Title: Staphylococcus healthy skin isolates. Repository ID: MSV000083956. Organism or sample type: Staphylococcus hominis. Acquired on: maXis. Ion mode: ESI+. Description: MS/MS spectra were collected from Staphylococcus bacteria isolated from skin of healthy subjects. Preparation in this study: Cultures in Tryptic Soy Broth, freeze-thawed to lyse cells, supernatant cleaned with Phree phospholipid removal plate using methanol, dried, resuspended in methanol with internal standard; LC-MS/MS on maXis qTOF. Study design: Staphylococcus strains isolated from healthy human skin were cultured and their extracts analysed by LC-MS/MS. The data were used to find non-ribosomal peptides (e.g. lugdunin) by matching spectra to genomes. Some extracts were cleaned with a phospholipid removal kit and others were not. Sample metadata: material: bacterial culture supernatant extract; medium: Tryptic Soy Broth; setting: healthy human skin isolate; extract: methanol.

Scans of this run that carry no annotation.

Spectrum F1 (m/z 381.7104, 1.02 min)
129.1014=29%
136.0767=100%
137.0772=11%
156.0793=14%
181.0973=29%
215.1380=55%
216.1407=13%
219.1346=13%
239.1123=12%
239.1507=28%
240.1324=22%
261.1428=18%
270.1451=11%
292.1289=49%
293.1371=10%
343.2364=17%
380.1951=32%
381.7091=54%

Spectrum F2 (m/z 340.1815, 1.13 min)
101.0720=6%
110.0728=13%
130.0507=6%
147.0736=17%
155.0923=10%
227.0999=21%
244.1308=100%
245.1357=11%
248.1148=5%
249.0956=10%
266.1240=30%
267.1261=5%
287.1239=7%
288.1072=11%
305.1385=16%
323.1479=21%
324.1446=6%
340.1832=6%

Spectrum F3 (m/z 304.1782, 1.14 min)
116.0657=16%
129.1036=25%
147.1165=12%
150.0602=27%
157.0987=20%
173.0584=11%
173.0934=30%
185.1571=11%
187.1149=11%
188.0735=27%
189.1179=13%
205.0954=21%
213.1600=30%
228.1793=15%
240.1306=14%
245.1299=47%
286.1371=14%
304.1813=100%

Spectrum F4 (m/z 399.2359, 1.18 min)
116.0739=3%
122.0620=2%
158.0938=7%
159.0965=2%
175.1179=5%
188.0706=18%
189.0740=4%
197.1302=9%
205.0989=17%
206.1028=3%
214.1291=2%
225.1249=3%
230.1141=2%
235.0943=2%
357.2102=2%
397.1571=2%
397.2130=3%
399.2371=100%

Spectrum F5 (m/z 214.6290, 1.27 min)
84.0470=17%
86.0974=15%
102.0591=28%
115.1012=29%
130.0497=100%
130.0762=31%
143.1141=30%
157.1327=23%
166.1146=16%
169.1332=21%
170.1339=28%
171.0482=23%
171.0970=19%
183.1365=16%
185.1345=71%
187.1205=16%
195.1146=32%
213.0941=30%

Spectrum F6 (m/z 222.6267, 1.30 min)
84.0464=41%
84.0826=21%
87.0570=19%
102.0579=20%
112.1154=23%
120.0826=17%
129.0998=31%
130.0470=65%
166.0867=22%
173.1310=100%
174.1351=17%
175.0975=26%
185.1697=18%
189.1443=17%
200.1203=20%
201.1257=45%
205.1299=16%
207.1479=21%

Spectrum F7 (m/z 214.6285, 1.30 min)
84.0424=40%
87.1003=32%
115.0902=71%
130.0491=100%
131.0519=18%
136.0756=20%
143.1149=66%
148.1167=18%
157.1344=63%
166.1234=37%
167.0809=21%
181.1006=19%
185.1012=21%
185.1326=30%
199.1174=20%
211.1219=36%
213.0916=63%
213.1221=73%

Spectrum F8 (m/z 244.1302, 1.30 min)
84.0832=14%
86.0968=19%
104.0488=17%
120.0797=14%
129.1026=18%
130.0528=16%
130.0900=17%
147.0801=17%
147.1147=20%
175.1151=12%
183.0938=11%
201.0138=10%
217.1003=16%
217.1320=24%
218.1437=11%
226.1578=15%
229.1224=20%
244.1283=100%

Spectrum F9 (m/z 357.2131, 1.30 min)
86.0943=16%
116.0733=16%
127.0877=20%
129.1052=18%
131.1204=23%
173.1326=14%
180.1162=12%
181.0981=17%
183.1530=13%
226.1217=13%
227.1028=23%
227.1683=24%
229.1569=13%
242.1495=71%
243.1398=13%
244.1265=12%
340.1925=13%
357.2155=100%

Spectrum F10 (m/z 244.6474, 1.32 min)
86.0906=38%
97.0668=31%
104.0573=37%
147.0792=46%
147.1146=100%
156.0794=44%
167.0818=35%
172.0600=37%
175.0994=27%
183.1115=32%
209.1290=25%
217.0978=43%
217.1354=77%
226.1156=29%
227.1074=37%
229.0977=39%
229.1178=73%
243.1374=34%

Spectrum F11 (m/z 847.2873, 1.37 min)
199.0742=8%
244.1266=25%
258.1118=11%
276.1355=9%
310.1042=13%
328.1183=17%
352.1188=7%
426.0877=7%
428.2460=10%
444.2475=8%
474.1884=14%
582.3253=10%
586.2082=8%
588.2922=10%
731.2947=8%
749.3029=10%
807.9957=23%
847.2820=100%

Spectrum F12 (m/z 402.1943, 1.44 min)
116.0655=17%
171.1135=25%
172.1124=16%
185.1313=17%
187.1083=28%
201.1241=29%
203.1016=18%
215.1378=19%
217.1179=17%
229.1129=34%
230.1214=48%
232.1325=23%
246.1423=22%
270.1742=29%
284.1220=17%
286.1441=18%
332.1455=18%
400.2312=100%

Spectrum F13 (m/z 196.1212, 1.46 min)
104.0429=16%
120.0599=18%
120.0810=100%
121.0731=10%
124.1141=10%
129.1017=16%
130.0965=13%
131.0836=12%
147.1133=28%
154.0505=11%
169.1338=8%
170.1277=20%
179.0242=11%
181.1329=12%
192.1338=14%

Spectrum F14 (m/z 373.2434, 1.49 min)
116.0681=26%
147.0777=100%
148.0643=18%
169.1316=13%
187.1114=15%
197.1320=17%
199.1779=34%
203.1044=22%
227.1741=34%
229.1189=21%
233.1237=27%
244.1329=13%
245.0769=20%
258.1536=17%
260.1637=45%
261.1242=86%
371.2253=56%
373.2463=73%

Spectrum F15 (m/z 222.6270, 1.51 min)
84.0475=12%
86.0902=6%
115.0875=33%
116.0888=5%
120.0793=6%
130.0506=100%
131.0561=9%
147.0770=9%
147.1114=9%
166.1167=7%
173.1301=48%
183.1524=9%
184.0944=6%
185.1612=14%
199.1057=6%
201.1259=25%
213.1600=10%
214.1132=5%

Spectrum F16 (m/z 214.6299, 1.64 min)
84.0478=12%
102.0498=6%
104.0569=5%
110.0781=7%
115.0848=18%
130.0506=100%
130.0924=5%
141.0877=5%
147.0796=5%
157.1361=23%
166.1235=12%
168.1028=10%
169.1090=6%
185.1264=13%
187.1387=5%
197.1238=5%
197.1360=6%
212.1154=5%

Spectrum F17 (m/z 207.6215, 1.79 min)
84.0466=54%
86.1011=15%
101.0700=14%
115.0814=30%
130.0487=100%
131.0585=18%
143.1191=34%
150.0598=13%
162.0967=14%
166.1224=16%
171.0831=25%
171.1095=16%
179.0388=15%
188.0781=16%
189.0816=16%
194.1224=18%
199.1095=43%
206.0612=19%

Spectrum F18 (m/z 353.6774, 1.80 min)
102.0523=12%
104.0513=15%
110.0727=12%
120.0789=10%
127.0877=37%
129.1033=13%
147.1128=17%
175.0920=100%
176.0963=11%
178.0911=11%
203.0860=38%
205.0813=10%
233.0913=11%
235.1100=15%
244.1302=30%
245.0792=21%
260.1983=53%
263.1111=14%

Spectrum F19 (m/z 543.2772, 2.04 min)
187.0711=14%
215.1413=21%
226.1209=21%
244.1301=60%
245.1191=8%
247.1304=25%
258.1096=12%
259.0945=9%
300.1582=31%
332.1440=11%
356.1441=9%
360.2173=8%
373.1720=100%
374.1723=21%
399.2232=40%
541.2519=8%
541.2946=10%
543.2797=74%

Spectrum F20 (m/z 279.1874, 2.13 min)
84.0814=5%
116.0713=100%
129.1016=32%
161.0390=4%
163.1126=5%
164.1170=4%
179.1254=5%
186.1217=5%
197.1681=6%
212.1446=14%
213.1203=4%
213.1470=6%
222.1613=4%
230.1498=30%
248.1756=4%
256.1693=34%
260.1997=6%
270.1758=5%

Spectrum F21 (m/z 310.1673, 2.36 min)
84.0808=4%
104.0533=100%
105.0550=7%
106.0491=4%
129.1021=5%
130.0866=3%
147.1140=12%
201.1091=6%
217.1333=16%
218.1374=5%
226.1553=10%
244.1657=74%
245.1344=10%
245.1681=11%
251.1218=4%
286.1646=3%
300.1716=3%
310.1666=23%

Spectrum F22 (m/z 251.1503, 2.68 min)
116.0689=56%
130.0890=73%
178.1304=57%
223.1501=100%

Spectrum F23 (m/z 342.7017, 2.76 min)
116.0682=14%
118.0870=7%
132.1019=18%
133.0617=17%
183.1168=10%
185.1636=31%
212.1029=10%
213.0880=42%
213.1602=60%
214.0915=11%
215.1388=35%
229.1531=15%
230.1149=91%
231.1168=11%
231.1738=7%
243.1354=100%
244.1310=11%
340.1920=7%

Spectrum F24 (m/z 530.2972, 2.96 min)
120.0827=5%
155.0833=5%
173.1268=5%
197.1299=6%
201.1275=6%
215.1403=20%
217.1334=13%
229.1540=39%
230.1606=7%
244.1283=10%
245.1311=5%
252.1373=5%
286.1764=16%
302.1529=6%
383.2209=11%
528.2863=6%
528.3204=5%
530.2969=100%

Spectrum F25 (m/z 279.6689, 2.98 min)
86.0991=8%
98.0636=5%
116.0701=8%
120.0574=5%
120.0808=100%
166.0857=59%
167.0918=9%
167.1198=8%
169.1365=15%
171.1476=31%
172.1561=8%
180.1023=7%
182.1173=12%
195.1087=6%
197.1272=12%
199.1457=39%
200.1459=8%
263.1398=9%

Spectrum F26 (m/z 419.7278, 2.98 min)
116.0679=6%
120.0830=5%
133.0667=5%
155.0828=7%
183.1502=10%
185.0978=5%
213.0911=10%
217.1326=10%
229.0923=4%
230.1127=100%
231.1119=16%
245.1286=7%
252.1352=9%
337.2231=6%
341.1783=5%
365.2146=18%
366.2217=6%
399.1964=6%

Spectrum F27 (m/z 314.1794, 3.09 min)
86.0821=16%
86.0954=15%
116.0683=47%
117.0637=16%
120.0654=26%
139.0356=16%
155.0824=14%
173.1231=22%
188.1080=12%
217.1353=100%
218.1299=37%
219.1483=22%
233.1175=28%
235.1378=14%
240.1715=17%
245.1266=61%
263.1453=32%
296.1347=13%

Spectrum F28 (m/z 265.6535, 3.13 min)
86.0937=39%
87.1002=14%
114.0905=13%
120.0831=38%
127.0849=98%
132.1102=23%
155.0826=100%
156.0839=12%
164.0972=16%
166.0856=13%
184.1546=14%
186.1133=14%
217.1325=23%
229.1464=24%
245.1111=29%
252.1226=19%
256.1489=31%
264.1281=12%

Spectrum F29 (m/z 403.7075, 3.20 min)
110.0691=12%
116.0736=28%
120.0834=9%
132.1012=9%
148.0607=12%
169.1000=10%
202.1406=7%
217.1379=13%
219.1495=16%
227.1103=7%
229.1023=7%
229.1544=15%
244.1282=10%
245.1152=100%
271.1321=7%
303.2306=7%
316.1577=7%
344.2032=7%

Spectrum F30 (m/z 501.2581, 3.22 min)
155.0834=3%
173.1284=4%
183.1505=5%
201.1190=4%
212.1034=2%
213.0880=9%
215.1406=15%
226.1180=3%
229.1529=3%
230.1145=100%
231.1170=10%
232.1213=3%
233.1314=3%
245.1262=3%
261.1256=5%
337.2226=3%
340.1597=5%
365.2259=2%

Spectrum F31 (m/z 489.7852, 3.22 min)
116.0709=20%
173.1296=23%
198.0899=5%
198.1250=4%
201.1248=13%
203.1052=9%
217.1381=6%
226.1164=17%
229.1546=64%
243.1118=5%
245.1326=4%
326.2090=100%
327.2103=21%
328.2076=4%
340.1573=21%
341.1519=6%
425.2518=5%
453.2441=12%

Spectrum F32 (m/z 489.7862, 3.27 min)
116.0720=22%
136.0811=7%
173.1293=17%
183.1486=8%
201.1209=19%
203.1046=8%
217.1342=7%
226.1194=19%
229.1553=71%
230.1568=13%
235.1432=7%
245.1281=7%
263.1420=11%
326.2081=100%
327.2090=16%
340.1634=23%
453.2445=13%
454.2455=8%

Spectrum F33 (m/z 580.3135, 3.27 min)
169.0987=6%
185.0941=6%
207.1118=5%
212.1003=7%
215.1370=6%
217.1384=4%
229.1549=100%
230.1161=7%
230.1602=9%
245.1173=10%
263.1409=18%
287.1365=10%
304.1672=4%
309.1565=7%
326.2101=18%
337.2246=4%
440.2475=14%
580.3198=12%

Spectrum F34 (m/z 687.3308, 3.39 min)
183.1455=13%
197.1273=10%
211.1440=10%
212.1027=9%
213.1232=12%
217.0878=13%
229.1545=100%
230.1124=23%
244.1313=25%
245.1217=16%
251.1436=12%
312.1944=12%
326.2084=11%
360.1912=15%
440.2508=18%
684.3655=20%
685.3677=35%
687.3254=18%

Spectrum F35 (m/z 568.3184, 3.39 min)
116.0715=25%
181.1322=19%
183.1477=8%
209.1306=7%
215.1372=10%
223.1540=7%
226.1179=11%
227.0999=8%
227.1739=16%
229.1583=19%
230.1149=100%
231.1133=12%
244.1268=14%
263.1143=8%
326.1998=10%
338.1632=8%
339.2037=15%
468.2471=19%

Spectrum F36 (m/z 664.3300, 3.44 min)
116.0715=22%
183.1510=18%
211.1441=21%
215.1379=20%
217.1183=19%
222.1276=22%
228.1357=21%
229.1556=88%
230.1120=16%
230.1587=15%
245.1284=29%
325.1900=22%
326.2055=100%
337.1681=16%
360.1960=20%
415.2179=66%
439.2903=27%
662.3726=33%

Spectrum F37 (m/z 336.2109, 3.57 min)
120.0583=20%
120.0785=70%
132.1024=66%
167.1181=12%
171.1482=36%
183.1467=16%
195.0932=17%
197.1254=15%
199.1465=100%
200.1460=13%
205.1002=14%
208.1434=17%
245.1198=14%
271.1420=12%
296.1986=38%
314.1841=39%
324.1869=15%
334.1813=12%

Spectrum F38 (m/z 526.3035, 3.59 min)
116.0738=15%
171.0936=39%
172.0832=8%
181.0996=8%
199.1432=9%
201.1261=11%
215.1417=55%
216.1450=15%
227.1095=10%
227.1460=12%
229.1587=28%
244.1298=13%
245.1296=8%
267.1503=10%
268.1486=9%
312.1707=9%
395.2289=22%
526.3030=100%

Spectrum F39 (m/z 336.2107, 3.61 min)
98.0624=23%
116.0616=24%
120.0828=71%
125.0519=18%
132.1021=100%
143.1118=23%
166.0898=27%
169.1248=15%
171.1511=21%
195.1160=34%
197.1222=20%
198.1303=25%
199.1417=56%
200.1502=21%
251.1548=16%
252.1436=15%
314.1870=20%
316.1012=17%

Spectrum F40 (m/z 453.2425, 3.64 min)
110.0692=32%
116.0721=48%
118.0901=52%
166.0867=71%
185.1049=26%
211.0735=28%
215.1361=39%
224.1333=30%
227.1037=29%
229.1553=100%
230.1545=34%
231.1623=39%
235.1178=34%
251.1517=96%
269.1028=26%
332.1388=29%
352.2073=36%
451.2865=37%

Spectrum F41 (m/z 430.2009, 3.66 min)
116.0717=19%
132.1046=12%
148.0615=26%
180.1038=13%
183.1494=13%
215.1424=10%
227.0996=9%
228.0988=18%
229.1569=100%
230.1586=24%
283.1071=10%
290.1246=12%
298.1656=11%
299.1107=46%
299.1711=13%
301.1052=11%
327.1632=17%
430.1982=30%

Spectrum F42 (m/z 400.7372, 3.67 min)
116.0721=100%
117.0760=6%
136.0765=5%
178.1185=4%
211.1494=4%
215.1475=7%
229.1552=21%
233.1314=7%
261.1232=8%
281.1536=6%
282.1302=4%
329.2061=9%
331.1693=5%
334.2000=5%
339.6819=7%
362.1848=25%
376.1974=7%
398.2440=4%

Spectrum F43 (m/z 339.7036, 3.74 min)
86.0984=6%
116.0722=100%
127.0379=3%
158.0926=3%
185.1070=10%
200.1073=3%
211.1444=3%
212.1189=70%
213.1082=3%
213.1238=4%
223.0903=9%
229.1593=3%
241.1133=3%
258.1502=4%
280.1851=6%
308.1763=4%
325.2019=14%
326.2104=4%

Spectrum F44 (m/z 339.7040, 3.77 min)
116.0706=100%
117.0712=15%
179.0964=5%
183.1036=5%
185.1102=18%
195.0939=9%
212.0452=6%
212.1199=73%
213.1230=9%
223.0540=4%
240.1159=4%
268.1275=6%
280.1836=5%
292.1815=4%
293.1805=6%
324.2792=6%
325.1710=6%
325.2057=23%

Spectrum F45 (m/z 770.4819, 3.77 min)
197.1276=12%
199.1434=12%
215.1352=14%
217.1335=15%
227.1066=11%
229.1573=19%
230.1144=22%
245.1275=25%
279.1741=14%
296.1954=15%
344.1758=12%
360.1956=23%
376.2272=16%
473.2765=100%
474.2788=31%
768.3438=11%
768.4295=12%
770.4763=79%

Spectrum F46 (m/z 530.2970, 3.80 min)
116.0721=16%
120.0604=7%
120.0821=15%
127.0778=8%
155.0771=16%
195.0831=8%
215.1380=16%
229.1549=100%
230.1573=25%
244.1308=13%
245.1185=11%
284.1210=10%
285.1519=8%
342.1775=8%
399.2046=9%
494.2309=8%
527.2677=8%
530.3008=71%

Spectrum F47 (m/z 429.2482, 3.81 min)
116.0724=14%
157.0736=7%
158.0800=8%
159.0873=8%
171.0917=14%
186.1719=8%
199.0930=8%
216.1322=7%
227.1152=15%
227.1536=39%
228.1607=8%
252.1828=7%
298.1751=85%
299.1791=9%
312.1660=9%
316.1649=30%
317.1671=12%
429.2472=100%

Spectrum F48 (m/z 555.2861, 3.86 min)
116.0700=13%
120.0810=22%
163.0489=14%
183.1489=21%
215.1378=27%
217.1354=14%
219.1161=21%
223.1130=39%
229.1467=23%
236.1378=58%
264.1011=20%
264.1357=100%
326.2074=50%
360.1914=25%
409.2450=15%
548.2759=16%
552.2441=25%
553.3278=28%

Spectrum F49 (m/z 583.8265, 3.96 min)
104.0503=7%
120.0676=8%
167.1129=11%
183.1138=10%
199.0946=9%
213.1642=15%
227.1068=33%
229.1538=14%
230.1155=7%
241.1540=23%
245.1198=14%
342.1857=23%
344.1819=100%
345.1813=9%
358.2115=9%
360.1934=16%
455.2608=14%
555.3215=8%

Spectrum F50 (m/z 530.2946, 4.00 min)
116.0689=11%
120.0736=13%
125.0404=12%
209.1339=11%
211.1447=10%
213.1300=16%
215.1388=14%
223.1404=10%
229.1581=100%
241.1541=16%
283.1128=17%
326.2109=10%
376.2052=10%
380.1683=11%
385.1342=10%
406.1663=15%
410.2399=10%
528.2327=13%

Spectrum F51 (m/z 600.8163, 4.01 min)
116.0744=18%
181.0938=16%
184.0962=18%
227.1026=22%
228.1105=20%
229.1553=100%
235.1476=23%
241.1526=15%
244.1313=25%
245.1144=35%
266.1445=21%
279.1745=16%
294.1448=22%
302.1657=19%
383.2298=71%
411.2204=45%
574.2700=24%
575.2959=17%

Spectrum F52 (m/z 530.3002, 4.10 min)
88.0415=10%
93.0458=9%
145.0551=12%
197.1181=11%
206.0601=10%
215.1460=13%
226.1141=10%
227.1177=9%
229.1552=100%
230.1569=45%
255.1107=23%
273.1307=21%
286.1508=10%
302.1503=21%
330.1766=10%
381.1651=13%
418.1721=13%
530.2968=26%

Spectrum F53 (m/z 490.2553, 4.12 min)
110.0710=3%
114.0825=4%
134.0672=3%
183.1477=3%
229.1549=100%
230.1575=15%
231.1592=5%
234.1131=3%
247.1351=4%
266.1389=4%
272.1631=4%
294.1860=4%
355.1644=4%
359.1356=11%
360.1653=3%
370.1800=3%
381.2751=3%
490.2612=21%

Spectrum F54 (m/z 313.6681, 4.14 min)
86.0939=6%
116.0709=100%
117.0726=5%
177.7993=4%
178.0629=12%
179.0555=4%
183.1442=9%
188.0423=14%
206.0550=20%
207.0618=7%
211.1463=5%
255.1219=5%
273.0647=3%
273.1347=83%
274.1388=17%
277.2202=3%
301.1295=77%
302.1315=9%

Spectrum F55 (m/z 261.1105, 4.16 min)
136.0749=84%
163.1493=100%
191.0692=74%
214.1229=75%
215.1221=32%
218.1794=91%
227.1632=88%
244.0368=58%
259.1480=47%

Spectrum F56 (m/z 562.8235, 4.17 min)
118.0891=30%
187.1108=26%
199.1104=39%
199.1426=60%
217.1399=23%
227.1086=19%
229.1570=78%
245.1175=53%
295.1701=33%
322.1750=21%
342.1763=29%
344.1328=24%
344.1802=100%
345.1828=29%
360.1847=24%
455.2640=27%
472.2470=25%
473.2666=33%

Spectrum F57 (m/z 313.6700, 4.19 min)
90.0494=14%
116.0718=100%
121.0986=11%
168.0751=11%
172.1149=14%
178.0634=14%
183.1447=18%
188.0427=13%
195.0965=10%
200.1670=30%
206.0620=24%
273.1331=51%
275.1366=12%
283.1282=13%
295.2389=15%
296.2617=12%
301.1264=50%
302.1328=23%

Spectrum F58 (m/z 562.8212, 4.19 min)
121.0884=25%
143.1201=26%
171.1459=56%
182.1236=45%
199.1127=40%
199.1450=100%
200.1476=24%
217.1352=24%
227.1059=62%
230.1584=44%
245.1212=56%
296.2010=26%
344.1805=82%
345.1825=40%
358.2219=30%
427.2696=26%
453.2663=25%
473.2505=28%

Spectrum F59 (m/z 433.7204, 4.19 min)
116.0724=53%
118.0911=57%
139.0909=35%
188.0646=57%
194.0851=46%
204.1245=34%
209.1452=47%
223.1436=63%
229.1217=33%
251.1363=42%
263.1450=100%
306.2159=92%
355.1465=50%
356.1565=40%
364.2325=35%
376.1862=39%
416.1592=42%
431.2375=34%

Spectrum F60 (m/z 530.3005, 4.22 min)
116.0713=27%
155.0815=11%
177.1051=10%
185.0646=9%
229.1555=100%
230.1536=9%
244.1379=13%
251.1425=11%
252.1445=10%
255.0815=12%
263.1814=11%
274.1452=9%
289.1163=10%
299.1454=12%
300.1364=26%
326.1986=10%
371.1360=9%
412.1748=10%
